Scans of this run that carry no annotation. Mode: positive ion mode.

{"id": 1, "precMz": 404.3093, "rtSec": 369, "peaks": [[167.068, 4], [166.066, 29], [131.024, 6], [121.061, 10], [120.057, 100], [103.028, 5], [81.043, 3]]}

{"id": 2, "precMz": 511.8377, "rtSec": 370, "peaks": [[441.266, 42], [356.234, 25], [338.225, 42], [328.178, 36], [310.226, 22], [229.103, 32], [227.161, 77], [209.173, 45], [201.106, 62], [199.163, 81], [130.028, 23], [102.030, 25], [86.069, 100], [84.017, 23]]}

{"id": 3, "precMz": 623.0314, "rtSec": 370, "peaks": [[623.031, 93], [558.014, 31], [541.007, 11], [540.004, 100], [477.985, 36], [475.989, 21], [457.979, 6], [455.983, 18], [415.967, 13], [413.972, 14], [393.965, 22], [351.951, 8], [331.944, 11], [289.932, 7]]}

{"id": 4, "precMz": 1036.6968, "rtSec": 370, "peaks": [[1036.697, 100], [1032.655, 30], [923.613, 24], [700.470, 25], [699.466, 63], [695.500, 19], [685.450, 49], [582.411, 20], [469.322, 20], [455.283, 39], [441.266, 18], [342.194, 29], [338.224, 18], [227.161, 23]]}

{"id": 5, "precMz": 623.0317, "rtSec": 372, "peaks": [[623.031, 84], [558.016, 32], [541.008, 10], [540.004, 100], [477.986, 40], [475.990, 24], [457.979, 6], [455.983, 19], [415.967, 15], [413.970, 16], [393.964, 24], [351.952, 9], [331.944, 13], [289.932, 7]]}

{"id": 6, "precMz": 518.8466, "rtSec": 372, "peaks": [[441.267, 38], [370.252, 38], [352.241, 56], [342.194, 36], [328.178, 66], [324.245, 20], [245.171, 21], [229.103, 46], [227.160, 93], [201.107, 90], [199.163, 100], [130.027, 21], [102.028, 37], [86.069, 85]]}

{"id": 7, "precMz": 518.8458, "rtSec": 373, "peaks": [[441.265, 54], [395.257, 22], [370.251, 34], [352.242, 49], [342.193, 29], [328.176, 55], [245.172, 27], [229.104, 37], [227.160, 81], [201.107, 67], [199.163, 79], [130.026, 24], [102.030, 22], [86.069, 100]]}

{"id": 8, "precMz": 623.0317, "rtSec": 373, "peaks": [[623.031, 90], [558.014, 40], [541.008, 8], [540.004, 100], [477.985, 39], [475.990, 19], [455.982, 19], [415.966, 13], [413.970, 14], [393.964, 27], [373.957, 6], [351.952, 10], [331.943, 10], [289.930, 7]]}

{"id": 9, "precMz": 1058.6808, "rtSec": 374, "peaks": [[1058.680, 100], [814.499, 1], [707.436, 1]]}

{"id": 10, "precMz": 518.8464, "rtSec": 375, "peaks": [[441.264, 40], [370.248, 27], [352.240, 48], [342.194, 30], [328.176, 48], [245.173, 30], [229.106, 29], [227.162, 100], [201.107, 52], [199.163, 90], [130.028, 34], [102.030, 33], [86.069, 92], [84.017, 33]]}

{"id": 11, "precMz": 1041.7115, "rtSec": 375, "peaks": [[1039.707, 27], [1038.704, 91], [1037.702, 100], [687.457, 43], [686.455, 98], [685.451, 51], [597.430, 30], [484.343, 27], [483.340, 24], [442.269, 34], [441.266, 41], [352.241, 28], [328.178, 24], [227.161, 34]]}

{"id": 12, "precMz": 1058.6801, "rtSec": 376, "peaks": [[1058.679, 100], [707.438, 1]]}

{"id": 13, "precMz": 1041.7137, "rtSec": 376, "peaks": [[1039.706, 26], [1038.703, 89], [1037.700, 100], [687.457, 40], [686.454, 97], [685.451, 49], [597.429, 29], [484.343, 28], [483.340, 25], [442.269, 33], [441.266, 41], [352.241, 26], [328.178, 23], [227.161, 32]]}

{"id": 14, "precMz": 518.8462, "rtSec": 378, "peaks": [[441.267, 34], [370.250, 41], [352.238, 33], [342.196, 30], [328.178, 47], [245.171, 22], [227.160, 100], [223.190, 22], [201.107, 47], [199.165, 65], [132.079, 24], [102.029, 41], [86.069, 92], [84.017, 24]]}

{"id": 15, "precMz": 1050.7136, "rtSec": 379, "peaks": [[1050.713, 94], [1046.670, 19], [937.627, 23], [700.470, 40], [699.467, 100], [596.427, 35], [568.369, 18], [483.340, 31], [465.328, 22], [455.282, 55], [370.251, 18], [352.240, 25], [342.194, 36], [227.160, 31]]}

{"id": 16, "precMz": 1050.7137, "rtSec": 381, "peaks": [[1050.713, 93], [937.626, 23], [709.513, 18], [700.470, 39], [699.467, 100], [596.427, 37], [568.369, 19], [483.340, 36], [465.329, 25], [455.282, 58], [370.252, 20], [352.240, 30], [342.194, 42], [227.161, 31]]}

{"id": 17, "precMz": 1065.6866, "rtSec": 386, "peaks": [[1063.691, 7], [1062.691, 31], [1061.686, 100], [1060.683, 10], [1059.683, 24], [1058.677, 35], [1051.719, 3], [1050.727, 3], [1037.709, 3], [1036.703, 2], [685.449, 3], [545.328, 2], [441.263, 2]]}

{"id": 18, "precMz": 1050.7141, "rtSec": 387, "peaks": [[1050.712, 91], [937.627, 14], [686.453, 37], [685.451, 100], [610.442, 29], [554.353, 16], [497.355, 27], [479.345, 20], [441.266, 45], [384.268, 19], [366.257, 24], [342.194, 16], [328.178, 20], [227.161, 28]]}

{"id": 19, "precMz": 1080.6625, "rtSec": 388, "peaks": [[1080.661, 100], [1077.709, 18], [1076.708, 52], [1075.694, 5], [1074.686, 4], [1073.697, 16], [1072.695, 23], [1063.646, 4], [1062.656, 6], [1060.697, 6], [1059.681, 10], [1058.677, 12], [1050.715, 3], [685.450, 5]]}

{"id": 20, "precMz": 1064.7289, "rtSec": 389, "peaks": [[1064.725, 8], [1062.694, 9], [1061.688, 42], [1060.686, 100], [1059.683, 10], [1058.684, 14], [723.531, 3], [700.468, 4], [699.467, 12], [610.440, 4], [497.355, 3], [455.281, 6], [366.255, 4], [342.193, 4]]}

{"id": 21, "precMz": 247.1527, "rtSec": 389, "peaks": [[172.093, 6], [165.095, 10], [154.060, 5], [148.067, 12], [124.064, 100], [120.057, 12], [107.036, 7], [98.033, 10]]}

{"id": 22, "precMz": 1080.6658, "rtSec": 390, "peaks": [[1080.662, 100], [1077.707, 5], [1077.274, 2], [1076.701, 15], [1074.706, 3], [1073.696, 11], [1072.693, 16], [1063.653, 4], [1062.651, 7], [1060.684, 2], [1059.675, 7], [1058.687, 5], [685.453, 2], [398.286, 2]]}

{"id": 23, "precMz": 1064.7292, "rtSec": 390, "peaks": [[1064.729, 40], [1062.692, 10], [1061.689, 39], [1060.686, 100], [1058.678, 11], [700.469, 10], [699.467, 28], [686.453, 12], [685.452, 26], [455.282, 20], [441.266, 12], [366.257, 10], [342.194, 14], [227.161, 18]]}

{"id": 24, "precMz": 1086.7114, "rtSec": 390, "peaks": [[1086.711, 100], [1083.669, 1], [1082.667, 2], [1080.659, 1], [1072.697, 1]]}

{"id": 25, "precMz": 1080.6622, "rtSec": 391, "peaks": [[1080.664, 100], [1077.682, 5], [1076.696, 7], [1074.697, 3], [1073.707, 6], [1072.697, 21], [1064.730, 2], [1063.655, 3], [1062.655, 6], [1059.683, 4], [1058.676, 7], [738.479, 2], [721.462, 2], [685.463, 2]]}

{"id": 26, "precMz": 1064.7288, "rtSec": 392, "peaks": [[1064.729, 97], [1060.685, 33], [686.454, 37], [685.451, 100], [624.459, 26], [554.354, 16], [511.372, 25], [493.360, 21], [441.266, 42], [398.285, 16], [380.273, 20], [342.194, 17], [328.178, 18], [227.161, 30]]}

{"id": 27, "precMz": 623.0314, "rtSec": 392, "peaks": [[623.031, 87], [558.015, 35], [541.006, 9], [540.003, 100], [477.986, 38], [475.989, 22], [457.979, 6], [455.983, 19], [415.966, 13], [413.971, 16], [393.964, 25], [351.951, 9], [331.945, 13], [289.932, 7]]}

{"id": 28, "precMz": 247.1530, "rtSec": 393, "peaks": [[165.093, 9], [154.053, 7], [148.066, 26], [125.067, 5], [124.064, 100], [120.057, 18], [107.035, 7], [70.038, 5]]}

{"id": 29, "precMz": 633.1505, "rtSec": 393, "peaks": [[633.150, 100], [631.495, 6], [631.440, 5], [374.082, 4], [357.064, 10], [356.061, 8], [355.062, 6], [301.047, 6], [300.053, 7], [299.049, 5], [286.994, 5], [285.001, 5], [225.027, 4], [223.049, 4]]}

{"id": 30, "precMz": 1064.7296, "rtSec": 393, "peaks": [[1064.728, 85], [951.642, 13], [686.454, 37], [685.451, 100], [624.458, 27], [554.353, 15], [511.371, 27], [493.361, 19], [441.266, 44], [398.284, 19], [380.273, 24], [342.194, 16], [328.178, 21], [227.160, 29]]}

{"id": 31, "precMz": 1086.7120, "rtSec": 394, "peaks": [[1086.711, 100]]}

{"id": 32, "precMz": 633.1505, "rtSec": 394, "peaks": [[633.148, 100], [631.491, 7], [630.291, 4], [357.059, 20], [356.063, 10], [301.047, 11], [300.048, 7], [299.046, 6], [286.994, 7], [281.035, 5], [227.025, 4], [225.030, 5], [224.048, 4], [223.046, 7]]}

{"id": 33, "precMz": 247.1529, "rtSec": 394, "peaks": [[165.093, 18], [154.053, 9], [148.066, 27], [125.065, 4], [124.064, 100], [120.058, 10], [107.036, 7], [83.033, 3]]}

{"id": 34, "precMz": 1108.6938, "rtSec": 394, "peaks": [[1108.693, 100], [1105.670, 2], [1104.650, 2], [1092.702, 2], [1091.700, 4], [1090.670, 7], [1088.708, 3], [1087.712, 2], [1086.699, 3], [1080.682, 2], [766.513, 2]]}

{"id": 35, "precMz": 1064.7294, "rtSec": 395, "peaks": [[1064.730, 79], [1060.685, 24], [686.454, 40], [685.450, 100], [624.459, 27], [554.354, 16], [511.371, 31], [493.360, 20], [441.265, 53], [398.283, 23], [380.273, 30], [328.177, 23], [227.161, 29], [199.163, 15]]}

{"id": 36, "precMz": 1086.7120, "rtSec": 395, "peaks": [[1086.711, 100], [1082.664, 1], [1080.650, 1], [1072.694, 1], [1058.683, 1]]}

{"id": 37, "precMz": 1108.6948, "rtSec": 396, "peaks": [[1108.693, 100], [1104.641, 8], [1090.682, 7]]}

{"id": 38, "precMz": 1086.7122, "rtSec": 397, "peaks": [[1086.713, 100], [1083.676, 1], [1082.674, 2], [1080.664, 1], [1073.700, 1], [1072.700, 2], [1059.683, 1], [707.438, 1]]}

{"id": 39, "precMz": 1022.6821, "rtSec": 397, "peaks": [[1022.683, 94], [1004.680, 19], [697.436, 17], [686.452, 45], [685.450, 100], [582.411, 37], [554.353, 18], [469.321, 34], [451.313, 18], [441.268, 51], [356.235, 20], [338.224, 23], [328.179, 24], [227.160, 34]]}

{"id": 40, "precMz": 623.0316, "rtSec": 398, "peaks": [[623.031, 83], [620.411, 11], [558.016, 34], [541.008, 11], [540.004, 100], [477.985, 42], [475.989, 27], [455.984, 20], [415.967, 14], [413.971, 16], [393.964, 24], [351.952, 11], [331.945, 14], [289.933, 9]]}

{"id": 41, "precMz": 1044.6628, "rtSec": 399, "peaks": [[1044.664, 100], [1032.708, 2], [709.509, 2], [685.449, 7], [671.434, 2], [610.440, 3], [554.360, 2], [497.358, 3], [479.346, 2], [441.267, 6], [366.256, 2], [328.180, 3], [227.160, 3], [201.107, 2]]}

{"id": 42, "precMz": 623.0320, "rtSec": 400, "peaks": [[623.032, 80], [620.409, 7], [558.016, 33], [541.007, 10], [540.004, 100], [477.985, 36], [475.989, 22], [455.983, 22], [415.966, 16], [413.971, 16], [393.964, 23], [351.952, 12], [331.944, 14], [289.932, 9]]}

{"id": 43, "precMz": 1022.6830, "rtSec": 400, "peaks": [[1022.681, 80], [686.452, 33], [685.451, 100], [681.483, 16], [671.436, 18], [582.412, 36], [554.356, 16], [469.324, 37], [441.267, 51], [342.193, 20], [338.222, 26], [328.177, 37], [229.103, 15], [227.160, 35]]}

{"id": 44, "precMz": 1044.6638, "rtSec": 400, "peaks": [[1044.663, 100], [1041.734, 2], [1022.718, 1], [707.437, 1], [699.457, 1], [685.454, 5], [610.450, 2], [497.357, 1], [441.262, 2], [373.200, 3], [366.257, 1], [342.191, 2], [328.179, 2], [227.160, 3]]}

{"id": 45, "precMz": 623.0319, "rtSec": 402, "peaks": [[623.031, 88], [558.015, 35], [541.005, 10], [540.004, 100], [477.986, 40], [475.990, 26], [457.979, 6], [455.982, 21], [415.966, 13], [413.972, 14], [393.964, 25], [351.951, 9], [331.945, 12], [289.932, 7]]}

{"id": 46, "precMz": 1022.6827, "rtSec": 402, "peaks": [[1022.680, 100], [686.453, 42], [685.450, 95], [582.410, 42], [564.399, 23], [554.348, 22], [469.322, 41], [451.315, 26], [441.265, 54], [356.235, 27], [338.224, 41], [328.175, 29], [227.161, 38], [86.070, 30]]}

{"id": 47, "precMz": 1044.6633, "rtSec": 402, "peaks": [[1044.665, 100], [1042.748, 1], [1041.729, 2], [1040.704, 1], [685.453, 3], [570.333, 1], [497.353, 1], [479.346, 1], [457.244, 2], [441.270, 1], [373.197, 2], [328.179, 1], [227.163, 2], [185.077, 1]]}

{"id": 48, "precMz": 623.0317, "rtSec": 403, "peaks": [[623.031, 80], [558.015, 31], [541.007, 10], [540.004, 100], [477.986, 41], [475.989, 24], [457.978, 8], [455.982, 20], [415.965, 15], [413.971, 16], [393.965, 25], [351.952, 10], [331.944, 13], [289.931, 8]]}

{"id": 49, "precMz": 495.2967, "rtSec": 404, "peaks": [[495.297, 100], [493.224, 2], [441.206, 2], [439.185, 2], [335.173, 1], [255.105, 2]]}

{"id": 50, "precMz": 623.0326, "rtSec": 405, "peaks": [[623.032, 89], [558.015, 34], [541.006, 10], [540.004, 100], [477.986, 35], [475.990, 20], [457.980, 7], [455.983, 22], [415.966, 16], [413.971, 15], [393.963, 23], [351.951, 9], [331.945, 12], [289.931, 6]]}

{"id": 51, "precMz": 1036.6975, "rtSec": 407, "peaks": [[1036.696, 69], [686.453, 33], [685.449, 100], [597.435, 13], [596.423, 23], [578.417, 15], [554.353, 15], [483.338, 24], [465.327, 21], [441.265, 45], [370.251, 17], [352.240, 18], [328.179, 19], [227.161, 31]]}

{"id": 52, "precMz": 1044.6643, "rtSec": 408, "peaks": [[1044.665, 100], [1029.543, 1], [1027.557, 1], [859.538, 1], [807.401, 2], [707.420, 1], [685.453, 2], [523.473, 2], [299.251, 3]]}

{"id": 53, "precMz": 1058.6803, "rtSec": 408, "peaks": [[1058.679, 100], [1055.550, 1], [1054.556, 1], [1054.505, 1], [945.605, 1], [814.489, 1], [685.448, 1], [554.351, 1]]}

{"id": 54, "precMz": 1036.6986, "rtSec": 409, "peaks": [[1036.696, 73], [923.613, 16], [686.453, 38], [685.451, 100], [596.422, 20], [554.354, 15], [483.340, 30], [465.327, 23], [441.266, 42], [370.252, 19], [352.239, 25], [328.176, 26], [227.160, 31], [86.069, 16]]}

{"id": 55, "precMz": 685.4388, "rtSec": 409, "peaks": [[685.436, 100], [683.438, 3], [683.356, 2], [682.344, 1], [495.430, 2], [381.223, 1], [194.986, 5], [184.871, 2], [153.036, 1], [118.030, 1]]}

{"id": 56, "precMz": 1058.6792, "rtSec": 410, "peaks": [[1058.680, 100], [1056.520, 1], [1055.535, 1], [1054.553, 1], [814.495, 1], [707.431, 1]]}

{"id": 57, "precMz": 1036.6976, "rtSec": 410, "peaks": [[1036.699, 89], [686.454, 43], [685.450, 100], [596.427, 34], [572.368, 17], [483.340, 28], [465.331, 25], [441.267, 56], [370.253, 17], [352.238, 23], [328.175, 25], [245.173, 17], [229.103, 19], [227.162, 24]]}

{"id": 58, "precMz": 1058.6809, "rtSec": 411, "peaks": [[1058.681, 100], [1055.557, 1], [1054.526, 1], [1044.662, 1], [707.434, 1], [685.453, 1]]}

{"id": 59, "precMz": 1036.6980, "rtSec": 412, "peaks": [[1036.697, 77], [686.454, 45], [685.451, 100], [596.423, 29], [554.355, 24], [483.341, 40], [465.330, 25], [442.270, 19], [441.265, 52], [370.251, 24], [352.240, 25], [328.176, 25], [227.163, 26], [199.164, 19]]}

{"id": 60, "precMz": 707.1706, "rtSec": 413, "peaks": [[707.170, 100], [705.506, 1], [537.490, 1], [361.022, 2], [359.021, 2], [357.057, 4], [356.063, 3], [355.064, 3], [301.046, 2], [300.054, 2], [299.052, 4], [284.997, 2], [225.031, 2], [223.050, 2]]}

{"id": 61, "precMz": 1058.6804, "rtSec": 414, "peaks": [[1058.680, 100], [1055.526, 1], [874.580, 1], [873.554, 1], [815.506, 1], [814.495, 1], [226.933, 1]]}

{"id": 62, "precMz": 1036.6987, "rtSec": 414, "peaks": [[1036.698, 71], [686.455, 41], [685.450, 100], [596.429, 26], [572.366, 19], [483.338, 26], [465.336, 15], [441.265, 38], [370.252, 25], [360.204, 14], [352.243, 26], [328.175, 25], [229.105, 18], [227.162, 21]]}

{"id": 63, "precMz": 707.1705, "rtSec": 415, "peaks": [[707.172, 100], [705.491, 3], [537.482, 2], [431.079, 2], [360.025, 2], [359.023, 5], [357.063, 3], [356.063, 4], [355.062, 5], [301.052, 3], [300.049, 2], [283.111, 2], [224.052, 2], [184.874, 2]]}

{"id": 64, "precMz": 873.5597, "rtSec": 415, "peaks": [[873.560, 100], [871.699, 1], [647.352, 1], [646.352, 2], [645.344, 5], [632.330, 1], [631.331, 6], [510.453, 1], [299.246, 1], [285.230, 1]]}

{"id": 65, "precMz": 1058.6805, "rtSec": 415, "peaks": [[1058.680, 100], [1054.541, 1], [874.580, 1], [873.562, 2], [707.445, 1], [441.269, 1]]}

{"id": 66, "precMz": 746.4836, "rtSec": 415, "peaks": [[746.484, 54], [504.252, 54], [486.240, 78], [446.210, 70], [345.212, 60], [343.198, 41], [327.201, 72], [311.223, 32], [299.204, 100], [293.211, 40], [265.214, 38], [242.179, 63], [184.188, 35], [177.015, 37]]}

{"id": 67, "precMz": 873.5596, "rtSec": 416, "peaks": [[873.559, 100], [659.364, 1], [647.355, 1], [646.351, 3], [645.347, 7], [632.338, 2], [631.332, 6], [617.316, 1], [347.087, 1], [300.252, 1], [285.232, 1]]}

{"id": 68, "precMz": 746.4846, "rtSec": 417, "peaks": [[746.485, 36], [504.252, 54], [486.241, 79], [458.247, 33], [446.209, 68], [345.210, 63], [327.201, 70], [299.205, 100], [293.212, 53], [265.214, 42], [242.180, 51], [194.987, 27], [184.186, 30], [177.014, 29]]}

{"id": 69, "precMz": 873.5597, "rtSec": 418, "peaks": [[873.560, 100], [647.360, 1], [646.353, 2], [645.347, 9], [632.333, 2], [631.330, 6], [617.311, 1], [365.100, 1], [299.245, 1], [286.237, 1], [285.231, 1]]}

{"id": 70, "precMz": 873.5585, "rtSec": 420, "peaks": [[873.559, 100], [647.359, 1], [646.349, 2], [645.345, 8], [632.332, 1], [631.331, 6], [617.315, 1], [365.098, 1], [300.250, 1], [299.252, 1], [285.232, 1], [145.029, 1]]}

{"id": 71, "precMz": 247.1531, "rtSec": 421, "peaks": [[165.093, 12], [154.054, 2], [148.066, 30], [125.070, 4], [124.064, 100], [120.055, 3], [107.035, 6], [83.032, 2]]}

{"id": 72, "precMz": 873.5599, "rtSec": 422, "peaks": [[873.560, 100], [659.367, 1], [647.346, 1], [646.349, 3], [645.352, 5], [632.339, 1], [631.333, 5], [617.319, 2], [510.450, 1], [405.131, 1], [299.244, 1]]}

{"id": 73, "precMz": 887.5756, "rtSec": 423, "peaks": [[887.575, 100], [885.607, 1], [884.617, 1], [647.349, 1], [646.351, 3], [645.344, 14], [365.102, 1], [300.252, 1], [299.248, 2]]}

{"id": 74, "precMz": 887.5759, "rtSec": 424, "peaks": [[887.576, 100], [647.352, 1], [646.348, 4], [645.346, 14], [524.472, 1], [300.251, 1], [299.250, 2]]}

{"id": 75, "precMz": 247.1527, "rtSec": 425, "peaks": [[189.095, 2], [165.094, 8], [148.065, 20], [125.070, 6], [124.063, 100], [120.057, 3], [107.035, 11], [83.034, 3]]}

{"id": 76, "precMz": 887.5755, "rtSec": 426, "peaks": [[887.575, 100], [647.355, 1], [646.351, 4], [645.346, 13], [365.098, 1], [300.251, 1], [299.244, 1]]}

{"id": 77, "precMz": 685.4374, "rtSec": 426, "peaks": [[685.436, 100], [683.439, 1]]}

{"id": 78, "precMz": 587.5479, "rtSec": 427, "peaks": [[587.548, 100], [585.526, 1], [585.485, 2], [585.435, 2], [580.933, 1], [561.910, 1], [558.012, 1], [519.262, 2], [184.869, 1], [90.949, 1]]}

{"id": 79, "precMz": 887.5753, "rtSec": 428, "peaks": [[887.575, 100], [647.349, 1], [646.349, 4], [645.348, 12], [524.473, 1], [405.131, 1], [347.087, 1], [300.252, 1], [299.249, 1], [127.016, 1]]}

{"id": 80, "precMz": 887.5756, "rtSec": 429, "peaks": [[887.577, 100], [659.367, 1], [647.354, 1], [646.353, 4], [645.348, 11], [631.329, 1], [524.474, 1], [405.133, 1], [365.101, 1], [347.086, 1], [299.248, 1], [127.016, 1]]}

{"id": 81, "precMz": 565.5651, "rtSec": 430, "peaks": [[565.560, 3], [563.378, 5], [328.330, 6], [327.328, 21], [311.299, 23], [310.301, 84], [309.317, 19], [300.299, 5], [299.295, 15], [299.245, 4], [284.283, 7], [283.270, 20], [282.268, 100], [281.281, 12]]}

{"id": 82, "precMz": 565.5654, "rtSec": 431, "peaks": [[565.569, 4], [563.363, 4], [328.330, 4], [327.327, 18], [312.312, 4], [311.301, 24], [310.300, 95], [309.315, 21], [300.295, 3], [299.294, 17], [284.280, 6], [283.271, 24], [282.268, 100], [281.283, 13]]}

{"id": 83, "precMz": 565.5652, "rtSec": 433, "peaks": [[565.563, 4], [563.275, 3], [328.328, 6], [327.328, 18], [327.285, 3], [311.303, 21], [310.300, 100], [309.317, 7], [300.299, 3], [299.294, 17], [284.277, 4], [283.271, 18], [282.268, 88], [281.283, 16]]}

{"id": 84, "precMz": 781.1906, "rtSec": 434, "peaks": [[781.190, 100], [361.016, 5], [360.024, 2], [359.027, 2], [357.058, 7], [356.063, 3], [355.063, 5], [301.049, 2], [300.048, 2], [299.048, 4], [285.999, 4], [225.032, 2], [223.047, 3], [116.120, 7]]}

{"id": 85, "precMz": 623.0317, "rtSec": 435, "peaks": [[623.032, 93], [558.015, 32], [541.006, 9], [540.004, 100], [477.985, 43], [475.989, 22], [457.980, 6], [455.983, 18], [415.966, 16], [413.970, 13], [393.962, 22], [351.951, 10], [331.944, 10], [289.932, 7]]}

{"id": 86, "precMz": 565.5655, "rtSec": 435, "peaks": [[565.567, 6], [328.328, 4], [327.328, 18], [312.304, 4], [311.301, 20], [310.300, 99], [309.315, 12], [300.294, 3], [299.296, 19], [284.279, 4], [283.273, 22], [282.268, 100], [281.283, 16], [137.036, 3]]}

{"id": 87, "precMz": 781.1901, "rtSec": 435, "peaks": [[781.190, 100], [779.510, 2], [777.553, 2], [361.020, 3], [359.021, 4], [357.057, 4], [356.061, 6], [355.064, 6], [300.049, 2], [299.050, 5], [284.998, 4], [224.046, 2], [223.049, 3], [116.119, 5]]}

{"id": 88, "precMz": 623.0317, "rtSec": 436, "peaks": [[623.031, 86], [558.016, 31], [541.007, 11], [540.004, 100], [477.984, 42], [475.992, 20], [457.979, 9], [455.983, 18], [415.966, 14], [413.970, 15], [393.963, 26], [351.951, 10], [331.944, 14], [289.930, 9]]}

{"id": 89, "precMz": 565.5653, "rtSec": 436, "peaks": [[565.563, 3], [563.310, 3], [328.329, 4], [327.327, 13], [312.312, 4], [311.304, 20], [310.301, 92], [309.316, 13], [300.300, 4], [299.295, 15], [284.278, 4], [283.269, 22], [282.268, 100], [281.283, 10]]}

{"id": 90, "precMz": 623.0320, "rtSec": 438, "peaks": [[623.031, 85], [558.015, 35], [541.006, 9], [540.004, 100], [478.980, 6], [477.985, 43], [475.990, 27], [457.976, 9], [455.981, 23], [415.968, 14], [413.972, 13], [393.965, 27], [351.953, 7], [331.945, 14]]}

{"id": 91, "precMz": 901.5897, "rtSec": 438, "peaks": [[901.590, 100], [660.367, 1], [659.366, 4], [647.355, 1], [646.349, 2], [645.348, 8], [314.270, 1], [313.265, 1], [300.249, 1], [299.249, 1]]}

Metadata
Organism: Bacillus sp.
Acquired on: impact HD
Preparation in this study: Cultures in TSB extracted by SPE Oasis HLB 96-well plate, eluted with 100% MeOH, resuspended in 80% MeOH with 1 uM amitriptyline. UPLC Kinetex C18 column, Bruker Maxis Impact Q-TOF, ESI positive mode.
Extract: SPE HLB, 100% MeOH elution
Setting: human skin isolate
Medium: TSB
Material: culture extract of skin isolate
Study: Human Skin Microbiome Isolates
MassIVE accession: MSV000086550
